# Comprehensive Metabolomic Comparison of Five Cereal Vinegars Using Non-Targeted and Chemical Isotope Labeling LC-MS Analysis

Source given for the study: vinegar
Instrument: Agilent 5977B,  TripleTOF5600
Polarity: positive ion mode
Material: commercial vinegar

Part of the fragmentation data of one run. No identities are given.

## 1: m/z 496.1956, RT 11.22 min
HIGH (20-100%)	496.1911
MID (5-20%)	70.0673,173.0926,213.1290,393.1044,423.1561,431.6647,432.1609,473.1979,473.6927,476.1496,487.1858,487.6810
LOW (0-5%)	84.0463,181.0999,208.1051,209.0861,217.1361,247.0507,264.0630,278.0898,326.2133,360.1426,360.1597,375.0795,375.1044,408.6672,464.6838

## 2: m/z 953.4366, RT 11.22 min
HIGH (20-100%)	244.1291,337.1508,465.2089,489.2327,681.3384,682.3210,709.3306,710.3147,953.4374
MID (5-20%)	217.1327,245.1136,257.1251,258.1094,354.1812,355.1588,466.1935,470.2288,488.2551,562.2621,563.2454,714.3440,745.3348
LOW (0-5%)	209.0908,240.0977,438.2004,471.2252,484.2204,664.2943

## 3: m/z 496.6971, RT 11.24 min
HIGH (20-100%)	432.1795,496.7001
MID (5-20%)	70.0675,116.0690,173.0883,209.0986,211.1516,213.1173,241.1004,247.0396,332.0913,347.1672,376.0826,408.6689,423.1692,423.6555,432.1604,432.2034,473.6979,474.1862,479.1615,487.6724,488.1768
LOW (0-5%)	84.0457,248.0876,277.0736,465.6868,474.2161

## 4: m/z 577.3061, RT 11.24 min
HIGH (20-100%)	70.0669,231.0968,232.0927,263.1406,559.2377,559.2844,577.3052
MID (5-20%)	72.0873,116.0692,120.0829,121.0748,136.0761,171.1476,183.1513,229.1515,247.1394,292.1079,302.1850,349.1039,361.1039,378.1637,379.1581,379.1688,481.1329,541.1790,559.3145
LOW (0-5%)	444.2259

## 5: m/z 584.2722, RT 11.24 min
HIGH (20-100%)	217.1168,364.1848,566.2689
MID (5-20%)	70.0668,120.0783,136.0771,193.0960,221.0910,326.2128,346.1758,584.2681
LOW (0-5%)	217.0542,328.1528,341.1340,350.1039,356.1930,494.1624

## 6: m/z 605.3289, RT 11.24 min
HIGH (20-100%)	244.1291,391.1918,605.3317
MID (5-20%)	70.0662,130.0513,147.0782,147.1027,187.1394,187.1491,215.1396,221.1276,490.2613
LOW (0-5%)	86.0996,120.0729,136.0358,195.0746,245.1316,344.2035,349.0960,349.1691,362.2037,373.2072,377.1859,508.2632,530.1929,587.2499,587.3046

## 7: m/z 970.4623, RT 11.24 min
HIGH (20-100%)	465.2095,709.3285,953.4398
MID (5-20%)	244.1268,245.1138,337.1494,354.1750,489.2318,681.3168,710.3050,953.3732,970.4736
LOW (0-5%)	217.1338,257.1237,258.1090,342.1759,437.2098,438.2074,488.2484,562.2741,682.3364,710.3290,871.4211

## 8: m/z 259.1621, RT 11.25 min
HIGH (20-100%)	55.0578,86.0989,91.0541,100.0742,127.0593,130.0666,140.0489,167.0568,167.0680,185.0733,186.1014,213.0655
MID (5-20%)	69.0724,72.0839,77.0379,84.0476,95.0534,122.1020,132.0962,144.0766,159.0947,160.9943,183.0596,185.1237,189.0673,195.0814,223.0686
LOW (0-5%)	55.9388

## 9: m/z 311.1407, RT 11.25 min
HIGH (20-100%)	209.1097,237.0996,251.1174,311.1363
MID (5-20%)	73.0499,157.0719,197.1062,207.0330,207.0569,239.1122,239.1304,247.1194,265.1411
LOW (0-5%)	70.9611,77.0377,81.0359,106.0608,182.0823,208.0725,251.1073

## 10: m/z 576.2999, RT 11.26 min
HIGH (20-100%)	70.0667,171.1495,231.0997,378.1641,576.3061
MID (5-20%)	72.0830,120.0783,199.1427,217.1265,217.1436,231.1218,261.0836,263.1468,289.0227,295.1234,346.2076,352.0647,378.1374,427.1870,530.1979
LOW (0-5%)	190.1118,522.1987,540.2636

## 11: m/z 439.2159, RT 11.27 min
HIGH (20-100%)	249.1123,250.1139
MID (5-20%)	129.0727,159.0756,160.0852,171.0805,187.0776,204.0719,439.2194
LOW (0-5%)	70.0675,128.0606,141.0702,142.0749,157.0605,158.0799,188.0717,220.0972,323.0948

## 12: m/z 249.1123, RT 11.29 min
HIGH (20-100%)	115.0539,116.0614,127.0531,128.0628,129.0697,131.0841,141.0705,142.0782,144.0541,157.0655,159.0804,160.0526,170.0737,171.0422,171.0814,187.0729,189.0509,203.0723,204.0783,231.1009,249.1099
MID (5-20%)	91.0554,131.0481,139.0535,143.0501,161.0652,173.0606,174.0674

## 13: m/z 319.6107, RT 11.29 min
HIGH (20-100%)	70.0670,84.0462,121.9928,124.0071,136.0038,140.0002,186.0311,193.0594,219.0419,231.0457,232.0842,238.0431,240.0668,241.0554,241.0912,247.0388,255.0914,256.1032,272.0657,283.0820,301.0798,301.0956
MID (5-20%)	120.0801,133.9917,159.0081,228.1027,237.0609,239.0620

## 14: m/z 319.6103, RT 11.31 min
HIGH (20-100%)	70.0678,84.0464,121.9940,124.0057,132.1051,133.9920,136.0047,138.0237,140.0003,150.0224,159.0129,186.0131,201.0317,219.0423,221.0657,232.0847,237.0566,241.0901,244.0648,247.0437,255.0878,265.0627,272.0732,283.0763,285.0947,293.0626,297.1090,301.0845

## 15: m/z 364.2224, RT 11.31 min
HIGH (20-100%)	72.0841,120.0822,219.1490
MID (5-20%)	103.0553,132.0889,144.0793,235.0566,247.1429,300.1852,328.2099,346.1946
LOW (0-5%)	70.0657,91.0572,156.0795,158.0956,167.0816,190.1232,204.1048,217.1557,328.1903

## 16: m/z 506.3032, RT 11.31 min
HIGH (20-100%)	393.2043,422.2617,506.2974
MID (5-20%)	198.1126,230.1400,263.1772,291.1693,293.1910,311.2023,434.2765,452.2690,488.2766
LOW (0-5%)	147.0773,158.0812,180.1059,212.1286,216.1220,240.0843,248.1568,263.1350,265.1985,272.1631,303.1806,321.1804,339.1788,357.2173,470.2926,488.2025

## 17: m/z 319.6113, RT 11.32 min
HIGH (20-100%)	70.0666,84.0441,91.0533,121.9920,124.0086,133.9927,136.0032,138.0235,139.9978,218.0851,219.0414,232.0871,241.0911,244.0752,246.0538,283.0726,301.0741
MID (5-20%)	56.9687,153.0301,188.0450,227.0378,247.0285,255.0730,255.0906,264.0713,265.0702,272.0616,281.0590

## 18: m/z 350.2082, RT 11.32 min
HIGH (20-100%)	86.0978,120.0811,157.1336,166.0845,185.1287,237.1237
MID (5-20%)	69.0721,149.0604,191.1155
LOW (0-5%)	70.0659,103.0560,117.0693,131.0551,333.1385,350.2097

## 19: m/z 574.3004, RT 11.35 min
HIGH (20-100%)	191.0820,346.1443,431.2355,459.2281
MID (5-20%)	70.0670,110.0706,163.0835,181.0975,203.0890,206.0851,209.0860,213.1636,223.1544,251.1448,262.1310,271.1666,300.1565,302.1552,302.1709,318.1547,328.1332,328.1985,556.1559
LOW (0-5%)	148.0668,158.0789,186.0608,229.1572,248.0706

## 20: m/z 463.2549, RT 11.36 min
HIGH (20-100%)	70.0676,229.1556,263.1393,463.2498
MID (5-20%)	120.0790,173.1247,201.1210,207.1065,227.0405,342.0159
LOW (0-5%)	101.0694,121.0849,167.0814,235.1098,445.2168

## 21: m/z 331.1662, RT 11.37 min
HIGH (20-100%)	215.0784,216.0893,217.0933,331.1642
MID (5-20%)	200.0551,229.1005,242.1054,285.1553
LOW (0-5%)	86.1003,98.9859,120.0805,130.0740,142.0721,143.0705,158.0990,175.0538,186.1179,188.0659,190.0904,199.0871,202.0711,214.0891,243.1202,256.0883,285.1205,287.1424

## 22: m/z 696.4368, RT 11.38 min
HIGH (20-100%)	147.1036,244.1304,341.1772,488.2522,515.2950,587.3569,679.4009,679.4261
MID (5-20%)	70.0695,73.0663,120.0811,131.0699,149.0766,203.1316,211.1433,213.1270,217.1324,226.1178,227.1018,324.1581,373.1689,453.2746,488.2711,563.2964,624.2228,678.2275,678.3165,678.3471

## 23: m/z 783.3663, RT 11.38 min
HIGH (20-100%)	337.1483,553.2736,581.2648,783.3753
MID (5-20%)	181.0983,203.1014,209.0930,217.1323,434.2018,447.2138,575.2687
LOW (0-5%)	191.0825,207.1020,244.1287,245.1288,320.1239,327.1739,345.1871,557.2751,655.3095,655.3545,738.3569,738.3945,765.3536

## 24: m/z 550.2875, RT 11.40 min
HIGH (20-100%)	550.2810
MID (5-20%)	70.0671,173.1231,181.0963,187.1098,199.1051,263.1345,280.1632,298.1770,532.2905
LOW (0-5%)	120.0853,166.0833,171.1110,201.1213,253.1088,253.1232,263.1558,280.1538,286.1482,288.1581,298.1602,338.1285,352.1915,361.1828,367.1945,367.2223,496.7017,515.1995

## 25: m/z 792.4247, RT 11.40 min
HIGH (20-100%)	226.1196,244.1265,469.2407,792.4212
MID (5-20%)	147.0781,227.0986,356.1389,449.2798,452.2172,549.2952,677.3266
LOW (0-5%)	438.2603,646.3608

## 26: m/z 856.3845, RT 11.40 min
HIGH (20-100%)	263.1396,360.1928,856.3799
MID (5-20%)	355.1638,594.2449
LOW (0-5%)	226.1214,351.1312,369.1479,469.2232,497.2108,513.1489,513.2516,513.2850

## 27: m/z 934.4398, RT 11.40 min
HIGH (20-100%)	465.2052,709.3297,934.4314
MID (5-20%)	226.1174,257.1242,337.1466,354.1815,470.2396,550.2959,562.2653,664.2941,681.3401
LOW (0-5%)	209.0852,217.1329,240.0954,245.1318,368.1524,437.2188,448.1919,456.2196,562.2354,567.3469,578.3118,591.3111,691.3503,691.3806,726.3722,914.4401

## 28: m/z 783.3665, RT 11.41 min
HIGH (20-100%)	337.1501,447.2276,553.2698,581.2685
MID (5-20%)	191.0831,203.1032,209.0919,217.1356,245.1246,327.1854,341.1820,345.1936,434.2062,553.2937,557.2877,575.2728,575.3190,655.3246,738.3613,738.4121,765.4086
LOW (0-5%)	70.0672,208.1114,350.1632,557.2593,655.3719,765.3532,766.3582

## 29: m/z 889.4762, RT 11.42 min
HIGH (20-100%)	169.1308,325.1883,372.1874,490.2940,518.2957,568.3121,646.3596,889.4718
MID (5-20%)	147.0774,244.1329,282.2214,294.1726,354.1588,354.1892,355.1507,391.2279,419.2415,438.2674,490.3191,568.2849
LOW (0-5%)	70.0684,214.1645,337.1460,429.2530,551.2941,618.3555,871.3571,871.4633

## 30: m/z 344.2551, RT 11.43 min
HIGH (20-100%)	72.0828,86.0979,185.1652,213.1602
MID (5-20%)	55.0579,69.0722,231.1709
LOW (0-5%)	132.1023

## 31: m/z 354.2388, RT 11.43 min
HIGH (20-100%)	70.0672,144.1015,183.1501,211.1425,241.1555
MID (5-20%)	86.0988
LOW (0-5%)	98.0620,155.1529,169.1133

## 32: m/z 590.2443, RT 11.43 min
HIGH (20-100%)	263.1393,350.1713,590.2454
MID (5-20%)	70.0679,244.1300,379.1549,407.1505,425.1651,572.2290
LOW (0-5%)	157.0957,185.0889,217.1325,241.0831,310.0973,328.1134,544.2477,572.2529

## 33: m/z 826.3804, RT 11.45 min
HIGH (20-100%)	582.2708,826.3824
MID (5-20%)	226.1161,227.1219,245.1140,246.1225,373.1942,374.1932,470.2294,471.2275,483.1839,581.2665,618.3056
LOW (0-5%)	70.0686,217.1297,244.1317,262.1493,263.1581,355.1707,357.1645,419.1656,453.2055,454.1938,554.2827,581.3024,583.2662,617.3012,809.3719

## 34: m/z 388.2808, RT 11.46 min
HIGH (20-100%)	73.0483,250.9655,266.9977,355.0704
MID (5-20%)	86.0972,111.0424,147.0643,178.9636,194.0744,199.1833,207.0470,222.9373,238.0948,248.9840,265.0173,266.0912,281.0514,298.1063,324.0960,342.0902,370.1114,371.0960
LOW (0-5%)	149.0436,170.0957,192.9777,193.0524,252.1293,355.0371

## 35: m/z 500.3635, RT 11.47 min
HIGH (20-100%)	86.0977,185.1646,213.1604,312.2296
MID (5-20%)	72.0827,189.1228,288.0508,288.1922,397.3148,425.3118
LOW (0-5%)	199.1425,256.0307,357.2154

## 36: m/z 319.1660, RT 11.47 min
HIGH (20-100%)	319.1632
MID (5-20%)	91.0522,119.0616,131.0609,145.0724,189.0675,204.0892,230.0538,233.1299,245.1465
LOW (0-5%)	70.0695,81.0354,124.0030,133.0687,143.0739,153.0730,161.0638,161.0763,166.9841,168.0737,189.0586,202.0894,205.0938,221.0602,230.0806,233.1077

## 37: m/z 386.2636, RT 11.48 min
HIGH (20-100%)	70.0689,169.1309,170.0913,172.1326,183.1462,197.1296,198.0999,207.0721,213.0794,254.1051,289.2175,386.2594
MID (5-20%)	72.0849,84.0826,86.0965,87.0524,110.0657,111.0406,125.0724,152.1195,171.0765,191.0820,340.0906
LOW (0-5%)	134.0661,156.0848

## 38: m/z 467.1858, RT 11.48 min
HIGH (20-100%)	467.1809
MID (5-20%)	138.0580,169.0667,177.0690,273.1053,313.1054,421.1758,449.1485
LOW (0-5%)	86.0969,120.0822,121.0631,162.0624,177.0483,184.0729,192.0372,200.0652,216.0634,217.0925,222.1106,232.0950,235.0953,259.1057,287.1123,333.1154,375.1697,377.1596,381.1317,408.1652

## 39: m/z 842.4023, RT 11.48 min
HIGH (20-100%)	470.2271,581.2719,825.3755
MID (5-20%)	226.1193,245.1127,262.1554,373.1848,453.2039,617.2851
LOW (0-5%)	452.2002,678.3257,808.3677,842.4082

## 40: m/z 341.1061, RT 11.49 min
HIGH (20-100%)	164.0721,165.0708,176.0646,194.0756,205.0681,220.0520,222.0689,237.0939,250.0644,265.0879,323.0807
MID (5-20%)	152.0629,163.0536,181.0647,192.0539,221.0553,233.0622,234.0640,235.0829,237.0520,247.0677,248.0415,251.0772,263.0658,265.0431,282.0860,291.0662,297.1180

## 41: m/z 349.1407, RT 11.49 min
HIGH (20-100%)	144.0805,181.0742,217.0940,273.1215
MID (5-20%)	130.0640,143.0733,154.0657,156.0821,169.0768,171.0893,183.0940,198.0832,199.0875,227.1175,245.0938
LOW (0-5%)	127.0539,129.0701,166.0644,167.0647,170.0593,182.0641,184.0722,200.0672,257.0869,285.0962

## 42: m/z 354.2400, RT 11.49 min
HIGH (20-100%)	70.0674,144.1015,183.1511,211.1461,241.1554
MID (5-20%)	86.0986,98.0632,126.0559

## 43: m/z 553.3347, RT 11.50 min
HIGH (20-100%)	70.0679,183.1501,211.1474,229.1496,267.1337,309.1483,325.1855,343.2017
MID (5-20%)	86.0996,144.0985,155.0856,169.0792,169.1335,181.1013,196.0591,201.1274,206.0911,211.1339,252.1739,267.1512,295.0744,307.1839,324.1510,325.0981,326.1665,343.0768,343.1873,448.2096

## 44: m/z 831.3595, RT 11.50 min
HIGH (20-100%)	245.1111,471.2090,472.2125,831.3558
MID (5-20%)	227.1004,246.1145,458.1976,472.1937,517.1465,586.2448,587.2321,587.2537,606.2336,619.2763,813.2189,813.2900
LOW (0-5%)	70.0667,120.0804,199.1080,200.1089,228.1022,244.1243,246.0996,253.1318,453.1830,454.2170,471.1801,586.2773

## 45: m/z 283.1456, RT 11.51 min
HIGH (20-100%)	77.0380,124.0735,135.0892,163.0885,170.0600,283.1485
MID (5-20%)	55.0563,70.0659,91.0518,93.0682,96.0841,114.0332,121.0320,121.0569,121.0672,135.9938,144.0783,152.0759,206.0974,208.1004
LOW (0-5%)	96.0774,130.0684,133.0044,167.0762

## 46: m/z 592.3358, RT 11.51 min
HIGH (20-100%)	120.0808,136.0778,229.1427,229.1573,235.1562,263.1344,302.1627,364.1889,417.2116,460.1617,556.1744,574.1549,574.2218,574.2979
MID (5-20%)	70.0672,72.0837,86.1004,170.0876,203.1048,211.1447,226.1204,235.1375,264.1469,330.1869,330.2177,443.2133,475.1920,574.2836

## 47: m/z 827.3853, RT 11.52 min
HIGH (20-100%)	471.2291,582.2633,583.2745,827.3820
MID (5-20%)	226.1179,227.1076,244.1296,245.1289,246.1250,262.1520,373.1929,375.1779,455.2074,470.2330,472.2417,619.3060
LOW (0-5%)	227.1214,228.1212,374.1937,454.1986,454.2273,472.2220,581.2528,581.2876,584.2769,619.2773,680.3399,809.3959

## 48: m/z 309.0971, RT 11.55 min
HIGH (20-100%)	89.0406,117.0350,145.0283,177.0562
MID (5-20%)	98.0637,134.0385,149.0604,161.0650,309.0985
LOW (0-5%)	69.0349,77.0410,155.0507,162.0274,169.0952,195.0710

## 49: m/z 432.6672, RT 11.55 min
HIGH (20-100%)	70.0666,86.0967,217.0448,217.1325,238.0890,255.0871,272.0682,283.0684,297.1014,359.1363,359.6519,368.1399,401.1443,410.1534,414.2626,423.6584,424.1501
MID (5-20%)	84.0437,142.1168,144.1063,145.0982,145.1072,220.0438,247.0318,283.1461,284.0848,322.1245,336.1284

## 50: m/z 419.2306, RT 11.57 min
HIGH (20-100%)	70.0669,263.1398
MID (5-20%)	120.0809,129.1036,149.0237,230.1331,335.1963,383.2150,401.1122
LOW (0-5%)	71.0901,72.0827,144.1027,216.1219,257.1873,365.2103

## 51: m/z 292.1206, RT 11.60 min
HIGH (20-100%)	98.0597,99.0633,126.0540,128.0634,129.0719,131.0485,134.0990,137.0622,157.0615,161.0536,162.0929,163.0720,174.0336,189.0535,246.1112,292.1200
MID (5-20%)	70.0667,91.0566,103.0512,127.0573,174.0572,174.0703,178.0924,186.0877,189.0862,218.1062,274.1086,275.1771
